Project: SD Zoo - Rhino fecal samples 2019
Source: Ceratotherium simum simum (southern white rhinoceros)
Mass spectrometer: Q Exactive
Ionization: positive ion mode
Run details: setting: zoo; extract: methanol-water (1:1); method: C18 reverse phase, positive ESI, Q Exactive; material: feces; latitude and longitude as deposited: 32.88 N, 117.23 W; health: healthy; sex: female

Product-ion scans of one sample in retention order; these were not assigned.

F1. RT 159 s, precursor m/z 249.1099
strong (>30%): 249.1098
medium (5-30%): 213.0430 231.0539
weak (<5%): 138.1630 218.0782

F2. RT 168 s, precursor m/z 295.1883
strong (>30%): 295.1884
medium (5-30%): 59.0496 237.1104 278.1752
weak (<5%): 72.0810 84.0811 163.0754 267.1022 277.0837

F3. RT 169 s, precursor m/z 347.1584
strong (>30%): 204.0633 311.0910 347.1576
medium (5-30%): 67.9591 97.9285 118.0223 142.0858 160.0965 237.0901 265.0859 331.2414

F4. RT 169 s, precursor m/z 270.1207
strong (>30%): 66.3237 67.5498 68.9062 71.5212 74.6624 119.3763 128.7277 150.4471 197.0785

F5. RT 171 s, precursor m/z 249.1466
strong (>30%): 249.1463
weak (<5%): 81.0699 91.0545 101.0597 111.0443 139.0221 150.1275 191.0677 207.1129 246.7238

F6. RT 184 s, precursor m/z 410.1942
strong (>30%): 410.1934
medium (5-30%): 63.0467 160.8512 279.7852
weak (<5%): 294.2834

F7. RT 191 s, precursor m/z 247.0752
strong (>30%): 247.0753
medium (5-30%): 51.0650 65.0384 84.0807 85.9781 101.0601 110.0891 112.0756 124.0870 135.0437 145.0649 201.1263 228.1972 229.1226

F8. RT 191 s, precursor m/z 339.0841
strong (>30%): 339.0843
weak (<5%): 81.0702 84.0807 89.0600 102.0076 123.0425 131.0697 187.0963 209.0787 230.8853 256.2313

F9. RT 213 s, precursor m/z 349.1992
strong (>30%): 349.1987
medium (5-30%): 295.0960 331.1879
weak (<5%): 156.8123 173.0897

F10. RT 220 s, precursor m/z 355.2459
strong (>30%): 355.2451
medium (5-30%): 63.9776 81.0700 100.0760 137.0595 139.1116 201.0565 263.0737 306.7984
weak (<5%): 53.9204

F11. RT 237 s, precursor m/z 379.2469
strong (>30%): 379.2465
medium (5-30%): 67.9635 70.0848 74.0021 78.0448

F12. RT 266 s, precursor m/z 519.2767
strong (>30%): 447.2567 519.2742
medium (5-30%): 297.6876 389.2525 415.2906
